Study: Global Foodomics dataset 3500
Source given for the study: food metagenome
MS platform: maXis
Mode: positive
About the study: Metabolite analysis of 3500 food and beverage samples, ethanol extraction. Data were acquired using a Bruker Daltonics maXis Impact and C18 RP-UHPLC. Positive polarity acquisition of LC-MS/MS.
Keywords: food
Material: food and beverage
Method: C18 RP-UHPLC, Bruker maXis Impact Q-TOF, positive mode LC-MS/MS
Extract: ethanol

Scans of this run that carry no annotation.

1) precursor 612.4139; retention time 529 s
(612.4143, 100)
(539.2492, 12)
(609.2757, 7)
(540.2524, 5)

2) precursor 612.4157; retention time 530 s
(612.4156, 100)

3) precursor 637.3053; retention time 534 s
(637.3032, 100)
(619.2972, 30)
(620.2919, 13)
(577.2797, 8)
(547.2776, 7)
(578.2738, 5)
(519.2313, 5)

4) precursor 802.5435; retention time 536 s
(184.0734, 100)
(802.5345, 25)
(146.9782, 23)
(619.4660, 17)
(743.4761, 11)
(185.0767, 8)
(597.4868, 8)
(333.2429, 6)
(620.4772, 6)
(744.4753, 6)

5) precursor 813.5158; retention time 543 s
(813.5156, 100)
(519.2939, 12)
(535.2902, 8)
(184.0732, 4)
(520.2973, 3)
(536.2924, 2)
(335.2566, 1)
(317.2090, 1)
(521.3022, 1)
(259.2033, 1)

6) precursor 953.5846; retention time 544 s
(953.5848, 100)
(697.3467, 4)
(659.3572, 2)
(814.5101, 2)
(813.5122, 1)
(698.3549, 1)
(535.2928, 1)
(951.5657, 1)
(660.3654, 1)

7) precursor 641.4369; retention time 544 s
(641.4362, 100)
(639.3004, 5)
(638.3030, 3)

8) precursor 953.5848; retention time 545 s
(953.5844, 100)
(697.3416, 4)
(698.3555, 2)
(659.3674, 2)
(813.5185, 1)
(657.2725, 1)
(814.5177, 1)
(791.5270, 1)
(660.3412, 1)
(951.5724, 1)

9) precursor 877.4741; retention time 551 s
(877.4754, 100)
(583.2479, 7)
(621.2484, 6)
(811.4906, 6)
(875.4557, 4)

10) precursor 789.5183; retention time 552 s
(184.0734, 100)
(219.1743, 22)
(335.2582, 16)
(609.4542, 12)
(185.0770, 8)
(610.4544, 7)
(275.2018, 6)
(349.2383, 6)
(220.1767, 3)
(350.2398, 3)
(336.2658, 3)
(257.1846, 2)
(198.9768, 2)
(276.2087, 2)
(611.4573, 2)

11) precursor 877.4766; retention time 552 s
(877.4748, 100)
(583.2600, 5)
(621.2300, 4)
(584.2532, 2)
(622.2421, 2)
(811.5032, 1)

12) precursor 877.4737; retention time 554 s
(877.4750, 100)
(583.2551, 7)
(621.2358, 5)
(584.2635, 3)
(622.2454, 2)
(811.4924, 2)
(812.4901, 1)

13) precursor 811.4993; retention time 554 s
(811.5002, 100)
(259.2054, 74)
(313.2751, 48)
(184.0732, 46)
(333.2451, 30)
(260.2077, 15)
(589.4856, 15)
(519.2892, 13)
(147.1160, 12)
(231.2126, 10)
(571.4727, 10)
(559.2602, 9)
(314.2760, 9)
(590.4893, 8)
(629.4775, 8)
(241.1955, 7)
(753.4622, 7)
(520.3003, 7)

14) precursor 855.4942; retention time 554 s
(611.4656, 100)
(612.4691, 52)
(837.4830, 23)
(838.4877, 23)
(353.2665, 14)
(579.2838, 10)
(373.2385, 9)
(613.4755, 7)
(839.4935, 6)
(283.0169, 6)
(580.2897, 5)
(184.0763, 5)
(599.2477, 5)
(355.2235, 5)
(851.4921, 4)
(313.2726, 3)
(354.2694, 3)

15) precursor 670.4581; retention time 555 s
(670.4572, 100)

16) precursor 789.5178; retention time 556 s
(184.0740, 100)
(789.5178, 34)
(185.0782, 9)
(335.2565, 8)
(609.4567, 8)
(198.9750, 8)
(275.2018, 7)
(276.2039, 5)
(610.4589, 4)
(535.2848, 4)
(349.2483, 3)
(186.0827, 3)
(786.5342, 3)

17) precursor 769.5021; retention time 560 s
(184.0736, 100)
(195.0037, 36)
(754.5384, 12)
(769.4966, 9)
(755.5408, 7)
(575.5042, 5)
(597.4886, 5)
(185.0739, 5)
(313.2745, 4)
(598.4880, 3)
(196.0072, 3)
(577.5177, 2)
(515.2684, 2)

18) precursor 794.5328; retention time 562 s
(184.0736, 100)
(611.4645, 16)
(735.4581, 12)
(794.5346, 12)
(780.5550, 11)
(612.4764, 11)
(781.5566, 6)
(791.4842, 6)
(736.4637, 5)
(146.9815, 3)
(792.4998, 3)
(185.0753, 3)
(198.9730, 3)
(86.0969, 3)
(737.4666, 3)
(124.9991, 2)

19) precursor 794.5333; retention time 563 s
(184.0731, 100)
(611.4695, 19)
(735.4590, 19)
(794.5358, 16)
(780.5549, 13)
(612.4697, 11)
(791.4803, 7)
(736.4587, 7)
(198.9746, 7)
(792.4822, 6)
(185.0770, 5)
(781.5628, 5)
(597.4232, 4)
(146.9838, 4)
(613.4781, 3)
(125.0010, 3)
(737.4701, 2)
(86.0970, 2)

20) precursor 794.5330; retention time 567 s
(184.0731, 100)
(611.4666, 19)
(735.4625, 14)
(794.5322, 13)
(791.4821, 10)
(198.9745, 8)
(736.4709, 7)
(612.4691, 7)
(792.4922, 7)
(780.5518, 6)
(185.0762, 3)
(781.5494, 3)
(146.9815, 3)
(124.9994, 2)
(259.2094, 2)

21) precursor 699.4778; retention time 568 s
(699.4776, 100)

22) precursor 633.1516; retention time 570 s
(633.1508, 100)
(575.2669, 5)

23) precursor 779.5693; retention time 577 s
(184.0733, 100)
(341.3051, 28)
(259.2077, 22)
(333.2449, 16)
(336.2614, 10)
(146.9813, 9)
(119.0868, 9)
(185.0793, 7)
(577.5227, 6)
(597.4796, 6)
(607.4449, 6)
(609.5137, 6)
(161.1335, 6)
(241.1993, 6)
(342.3183, 6)
(618.5206, 5)
(723.4922, 5)
(334.2420, 5)

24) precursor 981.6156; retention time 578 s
(981.6166, 100)
(643.2909, 15)
(979.6120, 5)
(697.3496, 4)

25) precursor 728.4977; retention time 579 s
(728.5028, 100)
(643.2922, 7)
(573.4853, 6)
(644.2900, 5)

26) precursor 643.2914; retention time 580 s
(643.2909, 100)
(539.2482, 1)
(365.1314, 1)
(305.1071, 1)
(528.2133, 1)
(540.2475, 1)

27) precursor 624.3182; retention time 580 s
(621.3095, 100)
(622.3129, 54)
(561.2881, 27)
(622.0308, 24)
(562.2918, 12)
(593.2795, 4)
(461.2345, 3)
(563.2946, 2)
(540.0067, 2)
(460.2266, 2)
(533.2563, 2)

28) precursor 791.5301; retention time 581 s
(791.5307, 100)
(184.0732, 34)
(535.2903, 13)
(621.3046, 9)
(198.9759, 8)
(789.5178, 5)
(609.4532, 5)
(498.3150, 4)
(536.2896, 3)
(733.4359, 3)
(497.3153, 3)
(622.3147, 2)
(788.4664, 2)

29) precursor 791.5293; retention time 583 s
(791.5300, 100)
(184.0736, 34)
(535.2887, 12)
(497.3119, 6)
(198.9740, 6)
(536.2872, 3)
(609.4542, 3)
(185.0777, 3)
(274.1940, 3)
(733.4401, 2)

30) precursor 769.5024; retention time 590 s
(184.0736, 100)
(195.0028, 27)
(756.5527, 16)
(769.4915, 7)
(313.2777, 3)
(597.4921, 3)
(176.9966, 3)
(767.4818, 3)
(261.2217, 3)
(576.5107, 2)
(125.0011, 2)
(135.1181, 2)
(335.2621, 2)

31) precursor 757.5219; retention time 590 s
(184.0732, 100)
(757.5218, 23)
(185.0766, 6)

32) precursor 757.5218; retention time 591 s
(184.0735, 100)
(757.5185, 36)
(185.0764, 8)
(124.9993, 6)
(755.5258, 2)

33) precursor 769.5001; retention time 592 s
(184.0736, 100)
(195.0028, 36)
(756.5515, 15)
(769.5028, 5)
(597.4891, 4)
(767.5121, 3)
(575.5004, 3)
(185.0771, 3)
(576.5209, 2)
(313.2699, 2)
(125.0009, 2)

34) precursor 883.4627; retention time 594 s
(883.4647, 100)
(605.2372, 25)
(607.2509, 9)
(608.2682, 6)
(184.0723, 4)
(606.2536, 4)
(639.5004, 4)

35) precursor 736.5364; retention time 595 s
(736.5355, 100)
(619.4722, 2)
(597.4879, 1)
(164.0069, 1)
(184.0739, 1)
(482.3238, 1)
(575.5085, 1)
(718.4683, 1)
(717.4449, 1)
(574.4919, 1)
(483.3157, 1)
(620.5035, 1)

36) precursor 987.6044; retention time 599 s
(987.6061, 100)
(681.3453, 7)
(825.5496, 2)
(682.3513, 2)
(709.3779, 1)

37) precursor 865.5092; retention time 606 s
(797.5201, 100)
(798.5215, 55)
(799.5201, 13)
(519.2961, 8)
(819.4994, 4)
(800.5309, 3)
(820.4979, 3)
(559.2899, 3)
(520.2952, 2)

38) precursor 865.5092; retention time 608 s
(797.5205, 100)
(798.5244, 53)
(799.5277, 13)
(519.2941, 12)
(520.2936, 4)
(559.2853, 3)
(800.5254, 3)
(820.4933, 2)
(819.4971, 2)
(865.5081, 2)
(797.4216, 2)

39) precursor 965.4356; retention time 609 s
(797.5206, 100)
(798.5267, 55)
(195.0875, 15)
(799.5242, 14)
(519.2935, 12)
(800.5236, 2)
(520.2932, 2)

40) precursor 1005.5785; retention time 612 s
(937.5886, 100)
(938.5940, 62)
(939.5940, 16)
(940.6027, 4)
(681.3431, 3)
(959.5566, 2)
(960.5870, 2)

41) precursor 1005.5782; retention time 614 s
(937.5894, 100)
(938.5919, 57)
(939.5974, 24)
(940.5980, 4)

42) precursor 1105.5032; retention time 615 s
(937.5905, 100)
(938.5930, 61)
(939.5980, 24)
(963.6006, 12)
(964.6072, 9)
(195.0891, 7)
(965.6191, 6)
(940.5812, 5)
(682.3491, 3)

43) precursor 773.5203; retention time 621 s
(773.5216, 100)
(184.0733, 61)
(519.2944, 14)
(195.0022, 13)
(495.2950, 11)
(520.2991, 6)
(496.2980, 3)
(770.5070, 3)
(771.5312, 3)
(146.9782, 2)
(595.4657, 2)
(521.3019, 2)
(719.4654, 2)
(185.0783, 2)
(86.0970, 2)
(756.5585, 2)
(573.4754, 2)
(577.5115, 2)

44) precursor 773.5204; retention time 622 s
(773.5211, 100)
(184.0741, 41)
(519.2938, 18)
(495.2935, 7)
(520.2963, 6)
(195.0014, 4)
(185.0787, 2)
(771.5129, 2)
(146.9845, 2)
(595.4671, 2)
(772.0103, 2)
(496.3069, 2)
(317.8763, 1)
(770.5024, 1)
(243.0839, 1)
(497.3102, 1)
(719.4572, 1)
(196.0044, 1)

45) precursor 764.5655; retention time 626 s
(764.5669, 100)
(184.0737, 6)
(194.9996, 5)
(295.8936, 1)
(761.5827, 1)

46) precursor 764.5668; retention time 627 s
(764.5670, 100)
(184.0744, 5)
(195.0020, 4)
(761.5729, 2)
(185.0751, 1)

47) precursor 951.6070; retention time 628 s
(951.6072, 100)
(783.1896, 5)
(681.3478, 5)
(782.1925, 5)
(184.0743, 5)
(780.5541, 4)

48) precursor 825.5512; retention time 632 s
(825.5520, 100)
(519.2938, 12)
(520.2998, 4)
(547.3381, 3)
(764.5972, 3)
(548.3322, 3)

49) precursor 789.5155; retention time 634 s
(789.5162, 100)
(184.0733, 15)
(787.5352, 13)
(533.2760, 9)
(195.0038, 6)
(511.2908, 5)
(611.4683, 4)
(613.4775, 4)
(534.2815, 4)
(295.8983, 3)

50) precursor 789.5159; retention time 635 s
(789.5146, 100)
(787.5347, 20)
(184.0736, 17)
(533.2705, 17)
(511.2861, 9)
(613.4827, 6)
(534.2796, 5)
(614.4886, 4)
(787.6400, 3)
(483.2910, 3)
(195.0026, 2)
(519.2949, 2)
(185.0792, 2)
(535.2745, 2)

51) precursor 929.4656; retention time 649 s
(861.4801, 100)
(862.4808, 71)
(863.4825, 17)
(862.6465, 6)
(801.5553, 6)

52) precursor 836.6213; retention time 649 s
(613.4810, 100)
(614.4849, 29)
(836.6288, 17)
(579.2806, 13)
(353.2670, 11)
(375.2534, 6)
(615.4949, 5)
(601.2648, 5)
(775.5377, 4)
(580.2893, 3)
(335.2589, 3)
(655.4918, 3)
(341.0500, 3)
(660.6027, 3)

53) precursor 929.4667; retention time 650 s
(861.4793, 100)
(862.4835, 49)
(863.4858, 24)
(862.6358, 7)
(583.2542, 5)
(605.2440, 4)

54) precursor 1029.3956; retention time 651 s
(861.4773, 100)
(862.4884, 46)
(863.4844, 18)
(864.5225, 7)
(862.6265, 5)

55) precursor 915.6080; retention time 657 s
(915.6068, 100)
(861.4800, 15)
(659.3658, 11)
(643.2824, 6)
(862.4854, 4)

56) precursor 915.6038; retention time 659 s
(915.6051, 100)
(861.4857, 13)
(659.3666, 10)
(862.4891, 5)

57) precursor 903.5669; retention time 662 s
(903.5653, 100)
(625.2684, 86)
(626.2714, 48)
(538.2579, 38)
(565.2476, 36)
(885.5568, 22)
(886.5620, 17)
(901.6043, 16)
(566.2510, 13)
(581.2794, 12)
(539.2565, 12)
(537.2507, 11)
(607.2650, 10)
(627.2753, 10)
(503.2475, 8)
(624.2575, 8)
(521.2564, 6)
(504.2330, 5)

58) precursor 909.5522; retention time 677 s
(631.2523, 100)
(909.5546, 91)
(838.6374, 42)
(632.2549, 28)
(537.2266, 17)
(587.2650, 16)
(613.2424, 15)
(555.2376, 14)
(839.6447, 12)
(633.2653, 10)
(581.2178, 10)
(614.2504, 9)
(556.2452, 8)
(840.6498, 6)
(538.2287, 6)
(226.9539, 6)
(588.2737, 6)
(582.2195, 5)

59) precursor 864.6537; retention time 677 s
(864.6523, 100)
(861.4802, 23)
(862.4858, 16)
(226.9523, 6)
(729.6212, 5)
(295.8973, 4)

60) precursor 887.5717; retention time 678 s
(591.2623, 100)
(609.2715, 53)
(592.2651, 47)
(887.5710, 29)
(610.2766, 20)
(608.2640, 19)
(869.5603, 11)
(531.2404, 11)
(593.2687, 8)
(870.5640, 8)
(549.2515, 8)
(559.2352, 7)
(532.2459, 4)
(611.2773, 4)
(550.2531, 4)
(548.2455, 4)
(560.2417, 3)
(590.2527, 2)

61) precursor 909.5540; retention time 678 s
(631.2540, 100)
(909.5518, 85)
(632.2579, 47)
(838.6412, 44)
(839.6460, 24)
(555.2448, 22)
(537.2267, 20)
(587.2604, 17)
(613.2471, 14)
(581.2184, 11)
(633.2650, 10)
(614.2477, 7)
(538.2254, 7)
(840.6414, 6)
(556.2471, 6)
(582.2304, 5)
(511.2535, 4)
(588.2702, 4)

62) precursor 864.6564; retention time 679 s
(864.6557, 100)
(861.4753, 11)
(862.4861, 7)
(727.5959, 2)

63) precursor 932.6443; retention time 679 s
(864.6592, 100)
(865.6641, 61)
(866.6674, 16)
(861.4866, 8)
(862.4904, 6)
(931.1177, 6)
(930.2314, 6)
(886.6389, 5)

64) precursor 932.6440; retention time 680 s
(864.6578, 100)
(865.6625, 49)
(866.6667, 18)
(930.2362, 16)
(929.2300, 13)
(861.4784, 12)
(931.1132, 10)
(930.6307, 9)
(226.9541, 8)
(886.6258, 7)
(862.4753, 6)
(863.4881, 6)
(867.6683, 5)

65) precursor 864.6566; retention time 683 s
(864.6578, 100)
(861.4758, 4)
(862.4832, 2)
(727.6071, 1)
(729.6151, 1)
(226.9579, 1)
(295.8939, 1)
(319.8765, 1)
(158.9632, 1)

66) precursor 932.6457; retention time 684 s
(864.6544, 100)
(865.6605, 63)
(930.2252, 17)
(929.2263, 16)
(866.6661, 13)
(861.4727, 6)
(226.9497, 6)
(862.4977, 5)
(867.6680, 4)
(930.6493, 4)
(931.1327, 4)

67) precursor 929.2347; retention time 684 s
(864.6569, 100)
(865.6610, 49)
(866.6652, 11)
(929.2300, 11)
(862.4912, 7)
(861.4684, 5)
(759.5858, 4)

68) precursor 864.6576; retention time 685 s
(864.6561, 100)
(861.4830, 4)
(862.4830, 1)
(729.6170, 1)
(605.2404, 1)

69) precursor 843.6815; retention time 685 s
(662.6086, 100)
(680.6201, 39)
(280.2644, 37)
(840.6516, 37)
(839.6486, 28)
(663.6140, 27)
(262.2514, 25)
(644.5977, 20)
(681.6298, 19)
(841.6394, 14)
(298.2726, 12)
(841.5658, 11)
(664.6150, 10)
(626.5877, 8)
(263.2391, 8)
(775.5904, 7)
(776.5933, 7)
(317.8787, 6)

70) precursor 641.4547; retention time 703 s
(233.0756, 100)
(641.4529, 94)
(639.5122, 17)
(234.0787, 14)
(283.2625, 7)
(295.8946, 5)
(638.0914, 5)

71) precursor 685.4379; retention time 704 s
(685.4377, 100)
(685.3101, 1)

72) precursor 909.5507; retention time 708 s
(631.2544, 100)
(909.5496, 74)
(632.2604, 37)
(581.2117, 14)
(555.2366, 9)
(633.2647, 7)
(587.2632, 6)
(613.2729, 5)
(226.9490, 5)
(582.2266, 5)
(537.2284, 4)
(743.5936, 4)
(852.7053, 4)
(588.2750, 3)
(613.2410, 3)

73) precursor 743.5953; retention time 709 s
(743.5970, 100)
(741.5826, 46)
(335.2227, 33)
(333.2004, 13)
(336.2202, 8)
(741.4795, 8)
(295.9021, 6)
(220.9485, 5)
(686.1247, 5)

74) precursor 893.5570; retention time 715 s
(539.2421, 100)
(893.5567, 42)
(540.2446, 38)
(615.2552, 27)
(616.2688, 14)
(541.2424, 7)
(741.5847, 6)
(617.2689, 6)
(541.2787, 6)
(295.8947, 5)
(757.5358, 5)
(889.6782, 5)
(758.5842, 5)
(614.2446, 5)
